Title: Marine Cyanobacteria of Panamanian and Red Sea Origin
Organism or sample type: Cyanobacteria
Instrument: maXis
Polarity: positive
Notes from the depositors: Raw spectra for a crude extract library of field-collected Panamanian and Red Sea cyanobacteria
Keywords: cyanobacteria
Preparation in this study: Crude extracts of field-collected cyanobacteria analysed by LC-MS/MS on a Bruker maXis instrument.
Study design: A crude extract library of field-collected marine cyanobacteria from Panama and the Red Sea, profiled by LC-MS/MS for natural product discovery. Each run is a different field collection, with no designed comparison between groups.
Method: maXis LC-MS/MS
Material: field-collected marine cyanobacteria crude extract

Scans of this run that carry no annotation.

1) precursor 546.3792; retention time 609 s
95.0823|149
133.0672|175
151.0754|228
153.0926|165
161.0620|333
162.0636|170
165.0942|105
179.0739|251
180.0678|115
197.0872|157
207.0663|285
208.0921|149
217.1297|144
225.0731|1000
226.0800|204
243.0871|369
265.0683|327
293.1801|154
304.1625|149
307.0961|330
355.2125|382
356.2138|165
377.1970|510
433.2286|194
434.2590|149
437.2147|196
438.2069|115
489.3199|257
490.3129|173
543.4001|147
544.3615|141
544.4018|196
546.3804|725

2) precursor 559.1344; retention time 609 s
207.0591|31
209.0123|51
223.0625|23
225.0486|62
227.0411|43
266.9954|35
269.0002|39
281.0425|26
285.0208|37
287.0068|30
288.0032|60
299.0625|23
300.0614|48
301.0565|30
303.1527|38
355.0675|26
356.0736|45
372.0891|54
373.0938|51
374.1093|42
375.1023|38
443.2774|38
463.3229|32
496.9811|36
556.3979|30
557.3265|38
559.1302|1000

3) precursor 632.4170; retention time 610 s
177.0896|285
189.0955|132
193.2477|116
205.0856|138
233.0814|232
251.0952|118
295.1919|195
313.1990|132
331.2102|110
348.1531|106
351.1062|238
358.0634|169
381.2285|189
403.2068|122
404.2017|159
430.2897|102
441.2531|136
443.3444|134
460.2697|388
463.2363|165
463.3016|183
464.2473|96
520.2853|87
523.2581|136
551.4303|140
552.4387|98
569.4476|144
572.3747|205
573.3940|142
575.3593|148
575.4539|181
576.3519|120
629.4107|128
630.4044|118
630.5195|291
632.4109|1000

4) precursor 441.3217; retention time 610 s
109.0642|191
125.0589|119
153.0549|243
181.0495|1000
182.0565|119
199.0597|512
200.0602|108
336.2771|79
401.2681|65
439.2476|71

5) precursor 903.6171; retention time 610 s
351.1803|57
463.3002|1000
464.3037|336
464.3643|46
465.2735|65
465.3202|68
493.4690|40
537.4077|42
549.3356|164
582.2822|55
593.2294|42
607.2429|41
625.2585|61
627.2872|48
631.2496|40
900.7109|53
901.5460|55

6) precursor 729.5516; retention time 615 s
104.1108|55
151.1437|82
184.0777|64
236.1488|121
267.1440|71
275.1955|83
321.1876|98
405.1434|105
471.3824|57
474.3968|83
474.4088|63
474.8002|106
516.3476|71
671.4576|96
716.1069|73
726.6503|74
727.4575|95
727.5925|130
727.6387|92
727.9564|92
729.5499|1000

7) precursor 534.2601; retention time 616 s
52.8957|277
250.1764|282
294.1389|282
301.2235|408
423.1929|204
434.2408|204
436.2601|277
447.2156|349
448.2180|199
448.2634|262
459.2311|282
460.2243|359
461.2318|335
462.2826|199
463.2852|388
475.2480|209
490.2106|189
506.2742|369
507.2779|650
531.3533|214
532.2726|286
534.2554|1000

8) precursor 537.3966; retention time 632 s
139.0753|61
140.0789|81
147.1182|71
149.0667|87
149.0971|63
150.0932|158
151.0720|71
167.0774|67
177.1295|56
181.0577|84
190.1226|152
191.1046|104
193.0923|80
195.0624|77
202.1217|132
208.1359|191
211.0636|115
213.0765|151
236.1303|121
237.0798|135
237.1122|56
251.2030|83
254.1406|171
276.1194|64
278.1430|121
282.2791|68
294.1335|71
366.2605|78
367.2509|57
408.2683|132
425.2037|67
426.2806|110
507.2734|67
535.3268|736
537.3915|1000

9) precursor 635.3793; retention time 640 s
85.9962|84
177.0875|71
179.1005|69
204.0329|78
205.0852|359
206.0908|61
211.0987|244
212.1081|86
223.0984|107
233.0817|207
251.0919|603
252.0972|69
261.1011|59
271.1231|118
294.1485|84
305.1474|79
325.1619|94
325.3246|64
338.1635|60
364.2851|88
463.2285|218
480.3321|68
484.3079|78
515.3226|99
520.3062|64
523.2587|78
537.4040|80
554.3981|61
575.3564|151
576.3982|67
577.3758|132
615.3242|114
632.4427|169
633.1534|499
633.4296|252
635.3775|1000

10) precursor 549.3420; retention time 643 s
119.0519|66
133.0668|75
145.0631|68
151.0750|90
163.0787|93
177.0981|63
179.0727|122
179.1175|52
185.0815|289
197.0831|102
205.0853|90
207.0609|56
210.0823|67
216.1092|62
223.0997|62
225.0735|231
225.1221|73
233.0822|52
248.0998|46
251.0947|108
264.2749|79
267.0842|90
327.1041|50
358.2282|50
377.1869|71
378.2005|59
381.2298|45
418.2793|45
437.2153|184
439.2305|120
440.2444|52
469.3561|56
493.2770|105
533.2800|53
546.3690|71
549.3375|1000

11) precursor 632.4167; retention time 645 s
171.0809|251
179.7942|193
189.0882|193
205.0840|931
205.1451|187
206.0936|245
209.0810|245
211.0989|282
215.0680|190
223.1109|302
224.0975|208
225.0348|225
233.0810|265
251.0930|939
252.0910|254
269.1039|366
286.0158|233
287.0089|239
293.1724|190
300.0593|205
325.1590|196
357.2551|216
371.0984|311
372.1070|427
373.1016|625
381.2263|352
397.2880|216
413.2742|205
446.1191|268
463.2182|349
519.2965|305
569.4215|193
575.3608|455
629.4134|291
630.4112|282
632.4156|1000

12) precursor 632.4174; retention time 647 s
121.0689|137
187.0739|174
189.0928|189
205.0855|339
209.0785|180
223.0992|137
233.0790|196
249.1091|146
251.0910|1000
262.1457|207
267.0060|241
268.9952|172
269.1015|498
281.0460|248
285.0578|150
287.0053|141
325.1658|185
326.1618|252
347.1478|152
355.0722|307
356.0584|165
371.0959|209
372.1051|265
373.1045|328
374.0979|191
375.0984|172
446.1254|148
460.2697|209
515.3417|211
523.2381|143
569.4199|165
575.3539|239
629.4120|196
630.4060|276
630.4972|137
632.4088|533

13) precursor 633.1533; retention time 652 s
159.0817|77
205.0864|191
209.0813|80
217.1343|78
223.0668|77
223.0970|146
233.0804|152
244.1284|70
251.0920|445
252.0917|76
262.1371|84
266.1349|119
269.1027|97
278.1443|61
281.0498|76
285.0098|64
290.1424|88
293.1748|119
299.0633|126
301.0610|65
357.0665|71
358.0666|76
371.1036|81
372.1028|64
404.2197|73
460.2678|103
515.3336|70
559.2700|121
572.3896|152
573.3930|148
575.3476|114
587.2593|68
619.2896|90
630.3962|121
631.4058|107
633.1493|1000

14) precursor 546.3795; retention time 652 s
105.0717|103
111.8493|127
133.0633|263
135.0790|194
151.0774|273
161.0593|499
165.0582|168
167.0723|194
177.0923|127
179.0688|458
183.0645|238
185.0806|214
187.0703|119
189.0537|238
207.0653|859
225.0760|1000
226.0779|283
259.1362|244
281.1389|283
355.2064|291
356.2178|131
377.1934|222
434.2555|105
435.2492|263
437.2209|156
438.2321|115
467.3395|232
468.3359|115
469.3416|212
483.3893|238
489.3203|279
491.3338|156
543.3804|194
544.3747|246
544.4285|105
546.3760|602

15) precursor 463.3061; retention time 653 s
133.0618|20
155.0034|25
225.0742|20
302.0583|19
351.1797|55
352.1874|32
398.4584|24
443.2151|24
457.9970|17
461.3823|37
463.3033|1000

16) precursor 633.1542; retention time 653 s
165.0911|58
205.0860|56
209.0852|68
211.0937|78
223.0672|121
233.0808|65
244.1314|60
251.0911|79
262.1474|101
266.1395|84
266.9979|48
283.0470|72
290.1375|88
293.1747|60
300.0570|52
355.0631|48
357.0650|81
371.0946|112
372.1066|165
373.0997|169
374.0966|55
375.0931|52
381.2288|51
430.0955|46
446.1203|49
460.2669|99
531.2317|61
559.2691|142
560.2655|59
572.3932|89
573.3970|45
574.4073|54
629.4067|52
630.3905|121
631.4047|106
633.1506|1000

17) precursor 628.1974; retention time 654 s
104.0704|83
223.0639|398
224.0661|167
225.0428|257
226.0423|121
244.1400|79
251.0886|77
266.1393|104
266.9997|219
267.9997|91
268.9834|90
281.0545|271
282.0537|102
285.0114|339
286.0166|128
290.1367|85
297.0808|232
299.0593|365
300.0586|91
301.0541|89
308.1524|85
341.0195|108
355.0688|475
356.0685|107
357.0633|95
359.0309|161
371.1010|1000
372.1017|537
373.0959|244
417.2795|98
429.0916|180
445.1207|434
447.1197|126
520.2885|93
569.4279|78
572.3828|139

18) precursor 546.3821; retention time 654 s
133.0646|127
137.0601|90
139.0766|141
140.0757|73
161.0602|172
165.0571|70
167.0711|75
177.0870|82
179.0710|158
183.0692|70
185.0822|314
189.0545|251
198.0912|90
207.0652|374
225.0748|592
226.0836|102
245.1038|112
281.1397|147
282.1389|73
297.2067|101
355.2147|109
356.2147|120
357.2263|141
364.9876|92
377.2016|228
434.2402|84
435.2434|93
437.2174|154
482.4278|89
489.3208|194
490.3149|73
495.0328|99
543.3843|177
544.3603|276
544.4225|126
546.3752|1000

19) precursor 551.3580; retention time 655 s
95.0844|44
121.0655|55
139.0744|159
140.0781|48
161.0583|73
165.0545|71
167.0711|156
179.0692|102
181.0836|55
183.0660|100
185.0812|126
189.0559|45
203.0883|34
207.0652|134
225.0761|179
226.0805|38
239.0530|31
264.2748|45
266.1431|44
267.0855|57
278.2803|37
281.1341|45
305.1712|33
325.0912|33
327.1102|36
378.1961|52
380.2123|36
437.2227|44
439.2299|106
489.3105|51
490.3189|33
491.3325|60
535.5341|31
549.3404|1000
549.4176|44
551.3564|778

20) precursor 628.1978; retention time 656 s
149.0414|60
167.0564|90
207.0320|60
223.0641|518
224.0650|134
225.0450|100
226.0377|76
262.1420|88
266.1389|160
266.9984|169
281.0519|163
282.0482|85
285.0100|294
286.0134|82
293.1714|101
297.0845|121
299.0622|396
300.0599|122
301.0597|59
308.1510|89
341.0187|171
355.0705|1000
356.0707|368
357.0670|202
359.0285|243
371.1012|693
372.1024|216
373.0977|167
374.1011|86
429.0905|68
445.1206|214
446.1229|119
447.1194|131
463.3017|82
568.4185|120
569.4258|75

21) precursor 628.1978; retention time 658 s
146.1131|61
149.0457|92
155.0677|69
207.0331|180
223.0636|379
224.0625|103
225.0431|428
226.0429|117
266.1381|93
266.9976|152
268.9903|92
281.0502|139
285.0089|373
286.0121|104
297.0821|112
298.0865|117
299.0616|383
300.0640|179
341.0139|101
355.0687|436
356.0715|184
357.0662|69
358.0683|79
359.0262|106
360.0257|94
371.1013|1000
372.1024|421
373.0994|326
374.1000|126
414.2520|62
429.0880|61
438.2776|74
445.1204|307
446.1226|134
447.1158|177
463.3007|62

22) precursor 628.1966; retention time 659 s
147.0663|55
149.0477|119
151.0452|65
167.0562|101
207.0336|102
223.0649|327
224.0632|79
225.0450|126
227.0428|52
267.0004|210
268.9813|54
281.0495|273
285.0117|353
297.0833|171
298.0827|63
299.0594|175
300.0626|100
308.1611|54
341.0158|91
355.0735|368
356.0705|221
357.0714|136
359.0310|114
360.0329|53
371.1017|1000
372.1028|394
373.0995|164
374.0980|89
429.0837|67
430.0943|72
445.1186|158
446.1219|60
460.2706|70
463.3033|63
568.4154|77
569.4283|67

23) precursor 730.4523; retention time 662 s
102.0592|81
184.0794|123
214.1574|87
254.1618|76
260.1632|182
261.1688|99
270.1606|88
271.0635|83
272.1628|115
288.2866|81
300.1628|119
306.1722|116
306.1813|146
318.1688|116
328.1507|105
346.1668|276
353.2697|87
380.3120|84
475.4064|135
477.3192|64
531.3297|122
558.3046|97
610.4009|119
646.4949|68
658.5437|62
670.4240|166
672.4643|104
726.6619|110
726.7100|99
727.4958|99
727.6481|98
727.6631|142
728.6037|93
728.6378|192
728.7102|65
730.4435|1000

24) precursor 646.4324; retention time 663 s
165.0554|100
176.1391|74
207.1357|107
216.1354|96
223.0986|243
233.0831|97
234.1476|256
235.1546|128
241.1067|227
246.1517|74
257.1421|123
260.1235|88
262.1412|132
269.1158|83
274.1425|167
280.1559|105
283.1171|78
292.1576|137
302.1376|92
318.1684|116
320.1481|75
362.1606|83
422.1747|86
472.2661|177
473.2675|79
474.2800|155
475.2834|76
529.3470|78
534.3065|155
584.3895|84
586.4058|151
587.4183|123
589.3751|101
590.3696|107
644.4102|841
646.4279|1000

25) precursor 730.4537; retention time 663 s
165.8971|73
219.1004|77
227.1434|64
243.1685|67
255.1516|64
260.1662|132
272.1621|78
282.1510|131
288.1496|95
300.1549|163
306.1692|128
316.2286|63
328.1507|191
330.1670|76
346.1665|127
346.2280|87
361.2117|61
375.2369|74
380.3140|111
435.1746|70
474.4175|93
475.4133|67
477.3207|86
559.3143|68
610.3930|83
613.4341|75
645.4960|61
670.4221|124
671.4294|113
672.4229|69
672.4611|117
673.4434|69
727.6653|135
728.5612|96
728.6672|59
730.4479|1000

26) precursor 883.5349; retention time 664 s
301.1751|49
332.1612|49
362.1922|55
459.2036|66
476.2236|74
503.2433|66
515.2319|92
520.2506|42
521.2531|48
531.2340|83
532.2665|42
537.2439|40
547.5132|42
547.6146|52
548.2489|146
549.2479|205
550.2486|146
558.2188|59
559.2307|130
563.2566|39
575.2634|126
576.2368|52
577.2410|79
591.2579|302
591.3776|54
592.2569|143
607.2578|58
608.2607|274
609.2673|1000
610.2674|251
611.2837|101
645.4056|51
825.5002|44
879.5805|61
880.5966|56
883.5316|533

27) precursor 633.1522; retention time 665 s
92.0183|142
151.0499|138
177.1242|135
193.1322|135
194.1309|157
204.1352|159
205.1259|211
221.1188|114
223.1446|147
225.0410|135
227.0433|107
237.1496|119
248.1297|283
251.1212|188
266.1379|252
267.1380|164
269.1470|202
286.0174|121
293.1715|712
294.1661|128
305.1667|107
306.1788|107
319.1822|178
348.1399|131
372.1043|180
373.1012|109
379.2091|126
414.2474|107
417.2920|221
477.3149|166
572.3787|128
613.5464|116
630.3927|259
631.3963|1000
631.5590|133
633.1475|862

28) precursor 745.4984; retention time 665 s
123.0894|85
164.1244|85
184.0870|65
236.1474|112
244.1574|76
249.1615|65
257.1896|81
277.1567|126
278.1511|92
302.1993|64
323.1216|76
379.2238|75
396.3968|82
406.3292|194
407.2977|64
477.3206|95
478.3212|62
492.3445|71
516.2854|62
551.3691|193
561.3831|78
577.5253|82
603.4875|91
621.4186|99
663.4920|150
664.5050|99
683.5176|65
685.4700|166
686.4860|92
687.5022|88
741.5317|65
741.6501|105
742.6428|156
743.5753|109
743.6337|99
745.4971|1000

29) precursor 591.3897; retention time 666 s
297.0928|49
311.3123|28
320.1956|23
335.2214|29
339.3012|22
341.3110|33
349.1129|29
355.0693|22
367.1336|56
397.7483|32
461.2448|57
462.3667|28
479.2640|121
480.2657|44
481.2740|23
501.3898|31
588.4184|29
589.3938|51
589.5058|39
591.3868|1000

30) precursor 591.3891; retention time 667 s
165.0506|27
261.0758|19
268.2670|21
279.0871|26
293.0581|30
305.0710|28
311.2880|17
313.2770|30
339.2845|22
341.3277|27
350.1288|17
367.1357|46
368.1388|23
405.1847|19
461.2530|25
462.2611|20
479.2611|171
480.2665|103
481.2706|32
533.3733|17
559.5236|22
577.5127|34
588.4920|33
589.3951|27
589.5180|49
591.3864|1000
